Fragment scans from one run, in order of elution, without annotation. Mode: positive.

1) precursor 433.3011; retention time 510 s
strong (>30%): 98.9835
medium (5-30%): 85.1029 116.9939 157.1247 197.0096 198.9908 210.9964 267.1756 431.3206 433.2994

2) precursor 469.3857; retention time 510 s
strong (>30%): 466.5343 467.5382 469.3864
medium (5-30%): 243.2860 399.8970 466.4781 467.2961 467.3387
weak (<5%): 168.0686 172.0471

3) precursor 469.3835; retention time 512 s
strong (>30%): 466.5369 467.5387 469.3859
medium (5-30%): 467.3369
weak (<5%): 89.0631 121.0947 126.0220 148.0367 217.0115 445.9646

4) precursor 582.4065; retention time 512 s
strong (>30%): 582.4047
medium (5-30%): 113.0751 115.1133 133.0907 214.1486 270.2001 311.2972 558.0220 579.3909 580.4124

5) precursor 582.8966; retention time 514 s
strong (>30%): 101.0969 214.1577 227.1959 558.0264 580.0597 581.3876
medium (5-30%): 81.0299 117.0892 177.1650 209.1167

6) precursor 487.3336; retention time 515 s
strong (>30%): 319.1470 375.2075 487.3395
medium (5-30%): 263.0849 264.0880 297.6838 320.1552 423.0527 431.2646 484.4730

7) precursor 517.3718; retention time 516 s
strong (>30%): 515.3609
medium (5-30%): 117.0922 124.0703 146.1092 157.1033 215.1329 233.1785 311.2935 514.4072 515.2756

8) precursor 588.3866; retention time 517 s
strong (>30%): 227.1994 588.3860
medium (5-30%): 199.1663 228.2020 310.3109 558.0098 585.4391 585.9158 586.0475 586.4123

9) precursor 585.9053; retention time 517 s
strong (>30%): 227.2013 582.4075 585.9007
medium (5-30%): 86.0610 175.1358 283.2644 309.1795 475.9917 558.0124 583.4008

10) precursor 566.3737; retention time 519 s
strong (>30%): 227.2017 566.3743
medium (5-30%): 117.0881 199.1691 228.2018 255.2307 282.2784 310.3105 563.3784 564.3970

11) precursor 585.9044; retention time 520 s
strong (>30%): 86.0607 227.2004 585.9109
medium (5-30%): 81.0306 115.1129 117.0900 144.1035 175.1316 244.1430 558.0151

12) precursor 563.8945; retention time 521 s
strong (>30%): 165.0926 227.2022 282.2802 283.2662 310.3097 561.3208 561.3647 561.3958 562.3510
medium (5-30%): 309.3231

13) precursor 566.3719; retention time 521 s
strong (>30%): 227.2000 566.3744
medium (5-30%): 117.0906 265.2524 282.2763 283.2726 310.3167 311.2973 563.8564 564.3934

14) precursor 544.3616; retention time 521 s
strong (>30%): 227.2019 544.3589
medium (5-30%): 77.0612 97.1044 133.0847 199.1758 233.1612 287.1696 518.0707 541.5292

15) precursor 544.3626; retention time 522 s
strong (>30%): 227.1996 544.3612
medium (5-30%): 175.1339 228.2004 320.2272 505.3350 541.5369 541.8583 542.3655 542.3926

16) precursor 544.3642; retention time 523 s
strong (>30%): 544.3585
medium (5-30%): 117.0908 119.0881 133.1035 157.1020 165.0906 186.1226 227.1999 462.4250 542.5350

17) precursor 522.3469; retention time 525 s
strong (>30%): 520.5718 522.3415
medium (5-30%): 139.0521 152.0602 190.9020 227.2034 257.1894 335.0500 475.4542 519.5206

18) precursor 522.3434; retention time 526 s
strong (>30%): 151.1059 190.9018 199.1690 238.1944 253.0647 255.2381 281.2352 519.3362 520.4872 522.3428

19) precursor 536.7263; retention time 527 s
strong (>30%): 117.0908 282.2799
medium (5-30%): 133.0892 186.1296 242.7682 264.2686 273.1811 283.2818 299.3070 363.1634

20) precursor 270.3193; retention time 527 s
strong (>30%): 270.3153
medium (5-30%): 85.1017 127.0172 137.0967 147.1136 151.1469 207.9546

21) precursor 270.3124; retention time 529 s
strong (>30%): 270.3126
weak (<5%): 135.0972 181.1591 191.0249 214.1054 245.0643 268.1642

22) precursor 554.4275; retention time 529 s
strong (>30%): 87.0461 133.0847 133.0993 183.1190 233.1739 472.3860 537.4310 551.6364 551.6986 552.3836

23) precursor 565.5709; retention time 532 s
strong (>30%): 282.2792 310.3129 565.5695
medium (5-30%): 247.2432 265.2547 283.2737 309.3223 311.3098 327.3323 328.3420

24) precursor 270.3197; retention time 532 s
strong (>30%): 85.1002 131.0847 135.0853 177.9355 200.8661 213.1263 227.0381 251.1981

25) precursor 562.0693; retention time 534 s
strong (>30%): 282.2796 310.3113
medium (5-30%): 175.1352 281.2922 299.3091 309.3274 311.3149 327.3345 559.3800 560.3836

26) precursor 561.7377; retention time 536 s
strong (>30%): 282.2791 310.3101
medium (5-30%): 117.0895 281.2935 283.2806 299.3036 309.3251 311.3179 327.3398 559.3804

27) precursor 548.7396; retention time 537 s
strong (>30%): 87.0455 108.0864 117.0913 146.1108 175.1283 233.1774 545.3936 546.4029
medium (5-30%): 139.1445 234.1796

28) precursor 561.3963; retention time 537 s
strong (>30%): 282.2791 310.3116
medium (5-30%): 124.0876 207.1302 281.2951 299.3028 309.3275 327.3371 559.3839 561.3965

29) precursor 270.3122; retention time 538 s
strong (>30%): 85.1038 102.0898 158.1919 204.9275 208.1714 208.2065 213.1241 251.1451 251.2005 264.9564

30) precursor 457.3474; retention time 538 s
strong (>30%): 457.3438
medium (5-30%): 167.0986 177.0061 289.1572 321.1827 455.3097
weak (<5%): 190.8964 219.1547 271.1436 437.4167

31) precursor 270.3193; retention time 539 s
strong (>30%): 85.0995 97.1021 111.1160 116.1096 169.1415 191.1858 203.9614 251.1445

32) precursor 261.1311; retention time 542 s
strong (>30%): 261.1308
medium (5-30%): 91.0549 135.1151
weak (<5%): 95.0844 157.1170 186.1777 216.1434

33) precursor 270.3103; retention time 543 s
strong (>30%): 85.1009 133.1009 159.2029 201.9619 219.9755 224.9370 225.1057

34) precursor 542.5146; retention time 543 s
strong (>30%): 524.5105 542.5085
medium (5-30%): 199.1675 206.8768 311.2965 525.5062 539.4366 540.3583 540.4183 540.5280

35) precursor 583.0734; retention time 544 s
strong (>30%): 580.3811 580.8947
medium (5-30%): 99.0771 157.1052 186.1217 255.2293 331.2104 559.0238 581.2701 581.3928

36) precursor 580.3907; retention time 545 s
strong (>30%): 81.0329 117.0904 580.3882
medium (5-30%): 175.1296 186.1252 204.1595 255.2265 256.2402 577.3936 577.9061

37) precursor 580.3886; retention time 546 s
strong (>30%): 580.3858
medium (5-30%): 81.0318 117.0930 186.1129 215.1456 244.1677 255.2299 577.4159 577.8756 578.4033

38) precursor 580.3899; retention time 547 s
strong (>30%): 580.3889
medium (5-30%): 81.0310 117.0884 175.1306 186.1217 215.1414 233.1762 302.2084 324.2773 452.2308

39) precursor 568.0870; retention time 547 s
strong (>30%): 282.2791 310.3106 565.5671 566.5685
medium (5-30%): 175.1320 281.2935 283.2814 299.3058 311.3135 327.3405

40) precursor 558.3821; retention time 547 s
strong (>30%): 124.0869 556.3659 556.4498 558.3771
medium (5-30%): 142.0908 161.0660 227.1974 250.1138 357.2736 555.4259

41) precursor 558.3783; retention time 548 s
strong (>30%): 87.0434 99.1178 124.0864 165.0899 227.2047 555.4302 556.3716 556.4085 556.4490 558.3801

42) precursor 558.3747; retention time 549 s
strong (>30%): 124.0880 558.3787
medium (5-30%): 87.0491 164.1102 255.2312 520.0144 545.3633 555.8691 556.3695 556.4316

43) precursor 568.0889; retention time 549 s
strong (>30%): 282.2796 310.3114 565.5660 566.5701
medium (5-30%): 281.2954 283.2813 299.3069 309.3273 311.3113 327.3371

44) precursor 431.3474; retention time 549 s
strong (>30%): 98.9840 429.3212
medium (5-30%): 116.9938 148.0136 167.0707 267.1735 275.2908 376.2943 429.2811 429.3722

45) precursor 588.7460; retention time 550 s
strong (>30%): 175.1340 586.0516
medium (5-30%): 87.0416 117.0888 233.1723 253.1736 558.0156 585.4711 586.4457 586.9359

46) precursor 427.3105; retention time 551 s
strong (>30%): 427.3082
medium (5-30%): 107.0830 133.0848 144.0443 165.0889 175.1331 179.0680 255.2063 312.7723 425.1613

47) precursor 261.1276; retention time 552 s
strong (>30%): 261.1295
medium (5-30%): 173.0800 176.0596
weak (<5%): 219.0905

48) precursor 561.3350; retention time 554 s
strong (>30%): 124.0848 282.2842 310.3127 559.3751 559.5159 561.3280
medium (5-30%): 171.1414 299.3099 309.3213 515.3256

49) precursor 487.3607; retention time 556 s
strong (>30%): 487.3622
medium (5-30%): 187.0870 205.9550 218.1180 309.1790 467.3558 467.3835 469.0885 485.3366 485.3860

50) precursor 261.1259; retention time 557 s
strong (>30%): 95.0852 97.1031 220.9062 226.1530 231.0286 241.9683 246.0446 248.0855 259.1147

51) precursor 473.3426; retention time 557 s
strong (>30%): 98.9841 471.3295 473.3470
medium (5-30%): 144.0702 180.0774 181.0472 203.1047 268.9383 435.3522 470.8378

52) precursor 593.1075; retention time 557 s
strong (>30%): 117.0900 175.1324 233.1728 244.1649 310.3106
medium (5-30%): 81.0316 215.1428 311.3102 589.4316 590.4212

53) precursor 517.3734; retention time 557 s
strong (>30%): 515.3580 517.3701
medium (5-30%): 181.1241 190.9028 514.3610
weak (<5%): 113.0956 290.8248 473.2816 475.9259 488.0958

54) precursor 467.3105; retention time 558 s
strong (>30%): 467.3120
medium (5-30%): 89.0587 133.0851 149.0158 207.0652 227.1988 229.0802 283.1756 438.7472 464.5141

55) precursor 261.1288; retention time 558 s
strong (>30%): 261.1298
medium (5-30%): 132.0516 164.0805
weak (<5%): 145.0989 174.0482 200.9954 204.0955 204.8817 217.0359

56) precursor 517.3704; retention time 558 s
strong (>30%): 515.3542 517.3726
medium (5-30%): 208.2104 254.2938 300.8256 365.3045 411.2868 442.4485 515.2090 515.2632

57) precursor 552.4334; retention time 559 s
strong (>30%): 550.6275
medium (5-30%): 89.0628 137.0992 239.1725 302.3075 534.5939 538.5223 549.3580 550.4606 552.4308

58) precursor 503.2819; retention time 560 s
strong (>30%): 501.3762 503.2804
medium (5-30%): 311.2931 335.1042 395.9938 436.4654 457.2798 464.9941 465.3880 499.2792

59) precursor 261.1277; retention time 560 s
strong (>30%): 261.1309
medium (5-30%): 171.0834
weak (<5%): 196.9241 214.8690 259.1092

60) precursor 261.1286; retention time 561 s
strong (>30%): 261.1313
medium (5-30%): 149.0149
weak (<5%): 85.1038 194.0785 206.1213 218.9073 235.0787 245.0702

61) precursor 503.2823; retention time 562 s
strong (>30%): 501.3257 501.3755 503.2895
medium (5-30%): 89.0626 123.0432 145.0994 168.0730 399.2358 457.2801 501.2848

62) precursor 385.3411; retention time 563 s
strong (>30%): 192.0795 338.3445 341.1898 383.2691
medium (5-30%): 83.0871 151.1483 289.9972 356.7981 363.7917 371.2023

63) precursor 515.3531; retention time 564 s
strong (>30%): 515.3525
medium (5-30%): 98.9809 194.1084 256.2690 315.1601 415.0496 494.5377 495.3310 513.3891 513.5101

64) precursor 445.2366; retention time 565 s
strong (>30%): 443.3314 445.2411
medium (5-30%): 80.9482 163.1107 236.1282 238.1210 252.2728 311.3026 399.2385 443.2627

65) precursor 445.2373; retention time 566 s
strong (>30%): 443.2930 443.3439
medium (5-30%): 89.0602 148.1956 167.0551 275.8991 286.0923 311.3503 399.2285 443.1931

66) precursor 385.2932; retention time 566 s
strong (>30%): 338.3425 383.2780 385.2950
medium (5-30%): 151.0712 201.1678 297.2921 336.2177 338.2786 338.8142 383.3202

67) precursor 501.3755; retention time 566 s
strong (>30%): 501.3763
medium (5-30%): 87.0456 119.0837 156.1371 171.0135 258.1284 369.2288 457.2738 499.2620 499.3977

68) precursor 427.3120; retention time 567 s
strong (>30%): 85.1023 117.0521 137.0991 141.0539 204.1333 219.1092 278.1052 290.1665 361.8318 425.4865

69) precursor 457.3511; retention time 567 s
strong (>30%): 457.3456
medium (5-30%): 201.1158 455.3225
weak (<5%): 109.0302 215.1559 248.9166 289.1530 290.1398 343.0935 411.2702

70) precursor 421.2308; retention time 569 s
strong (>30%): 133.0590 139.1510 168.0805 183.2130 191.1724 203.0433 230.0896 240.1598 253.1085 419.2928

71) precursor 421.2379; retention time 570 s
strong (>30%): 421.2339
medium (5-30%): 149.0235 161.0932 213.1436 321.1431 329.1725 369.1486 401.2959 407.3474 419.2695

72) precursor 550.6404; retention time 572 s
strong (>30%): 112.0810 234.1325 253.2801 283.2043 309.1859 336.2449 378.3301 433.2303 548.5637 548.6092

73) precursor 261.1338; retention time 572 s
strong (>30%): 261.1321
weak (<5%): 120.9628 205.0743 208.0791 231.1406 235.0835

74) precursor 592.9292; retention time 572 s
strong (>30%): 311.2971 589.4386 589.9263 590.4134 591.4048 592.9227
medium (5-30%): 155.0983 186.1224 221.1511 405.9146

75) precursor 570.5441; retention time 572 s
strong (>30%): 570.5495
medium (5-30%): 266.2895 311.3201 469.3146 484.0326 552.5279 553.5399 568.3710 568.4393 568.5671

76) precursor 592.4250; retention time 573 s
strong (>30%): 589.4199 590.4427 592.4229
medium (5-30%): 165.0914 175.1282 310.3053 371.0116 536.3127 589.5616 590.3585

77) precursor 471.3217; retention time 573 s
strong (>30%): 85.0652 211.0921 211.1557 233.1103 333.1266 402.9653 451.3605 458.9530 468.3433 468.4758

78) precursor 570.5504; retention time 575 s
strong (>30%): 552.5436 570.5491
medium (5-30%): 155.0099 268.2591 269.2711 284.2927 443.1425 534.5296 567.3752 568.4017

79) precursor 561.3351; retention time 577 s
strong (>30%): 559.3829
medium (5-30%): 124.0831 218.2082 263.2473 282.0872 282.2851 283.2720 487.7286 515.3206 559.5259

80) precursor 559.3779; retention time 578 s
strong (>30%): 559.3833
medium (5-30%): 89.0615 161.0951 171.1402 401.2263 444.0925 515.3224 539.4069 556.3666 556.4505

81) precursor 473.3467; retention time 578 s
strong (>30%): 471.3317 473.3435
medium (5-30%): 98.9852 116.8851 208.8276 233.2458 267.1822 318.7536 470.3676 471.2529

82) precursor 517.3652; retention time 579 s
strong (>30%): 515.3514 517.3717
medium (5-30%): 85.0250 89.0643 139.1512 217.1062 257.1665 355.2413 401.0117 495.8607

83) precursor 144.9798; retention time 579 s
strong (>30%): 121.9653
medium (5-30%): 131.9635 144.9832
weak (<5%): 123.9651

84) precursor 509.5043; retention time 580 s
strong (>30%): 254.2491 282.2806 507.3238 509.5074
medium (5-30%): 226.2081 255.2489 271.2783 283.2867 299.3062 310.3069

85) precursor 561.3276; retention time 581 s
strong (>30%): 559.3829 561.3227
medium (5-30%): 124.0850 214.1227 222.1482 282.2848 515.3297 524.4830 559.4684 559.5316

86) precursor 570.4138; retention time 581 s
strong (>30%): 284.2973 552.5398 553.5341 570.4126
medium (5-30%): 117.0888 282.2821 534.5370 553.4351 567.3986 568.4324

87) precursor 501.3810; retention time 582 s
strong (>30%): 87.0439 117.0827 199.1699 203.1339 304.7866 341.1943 399.2256 400.2466 457.2776 499.3428

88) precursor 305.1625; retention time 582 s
strong (>30%): 80.0492 91.0536 102.1248 138.9062 217.1072 219.0618 275.1173 303.1407 303.1782
medium (5-30%): 259.0417

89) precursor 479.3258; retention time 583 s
strong (>30%): 98.9840 479.3258
medium (5-30%): 124.9401 256.2626 267.1711 283.2683 311.1289 436.9745 477.2345 477.2932

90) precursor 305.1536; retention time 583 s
strong (>30%): 305.1556
medium (5-30%): 80.9487 91.0556 301.0704 302.2309 303.1441 303.1836
weak (<5%): 192.9810 280.9062

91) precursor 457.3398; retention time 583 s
strong (>30%): 457.3435
medium (5-30%): 336.0812
weak (<5%): 115.0754 137.0150 174.1165 188.0382 285.0603 396.1975 411.2752 439.3235

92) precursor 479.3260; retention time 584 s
strong (>30%): 479.3260
medium (5-30%): 98.9827 124.9366 211.0093 256.2627 311.1328 343.1373 421.2382 435.3567 470.3249

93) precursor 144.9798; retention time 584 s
strong (>30%): 121.9659 144.9812
medium (5-30%): 131.9617
weak (<5%): 123.9651 133.9549 135.9695

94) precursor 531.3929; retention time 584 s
strong (>30%): 529.4147 531.3865
medium (5-30%): 87.0473 149.1328 161.1282 207.2059 222.1179 287.0409 459.2965 491.0500

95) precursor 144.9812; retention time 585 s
strong (>30%): 121.9662
medium (5-30%): 131.9611
weak (<5%): 135.9695

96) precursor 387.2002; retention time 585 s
strong (>30%): 385.2620 385.2941 387.1979
medium (5-30%): 283.1547 297.2809 303.1643 346.9659
weak (<5%): 227.0916 341.1759 347.2494

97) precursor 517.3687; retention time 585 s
strong (>30%): 515.3545 517.3738
medium (5-30%): 91.0573 163.1441 222.9758 279.3047 370.1832 434.9898 455.2028 479.3052

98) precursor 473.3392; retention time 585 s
strong (>30%): 471.3343 473.3430
medium (5-30%): 85.1030 98.9831 267.1660 273.1645 307.1469 377.3045 394.7668 435.3587

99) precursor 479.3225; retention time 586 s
strong (>30%): 479.3249
medium (5-30%): 98.9826 105.8576 141.0670 231.0621 267.1782 283.2524 311.1381 327.2204 351.0356

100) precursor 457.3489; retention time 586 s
strong (>30%): 457.3471
medium (5-30%): 121.1013 177.1092 186.1250 220.9299 286.9847 331.1425 386.7682 455.2708 455.3356

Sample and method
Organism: Homo sapiens
Acquired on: maXis
Preparation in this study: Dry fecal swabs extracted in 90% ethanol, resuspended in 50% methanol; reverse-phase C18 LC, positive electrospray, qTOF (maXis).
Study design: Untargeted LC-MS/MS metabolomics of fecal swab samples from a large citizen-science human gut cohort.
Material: feces
Clinical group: unhealthy (not otherwise specified)
Extract: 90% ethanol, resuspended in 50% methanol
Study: AmericanGut3K dataset
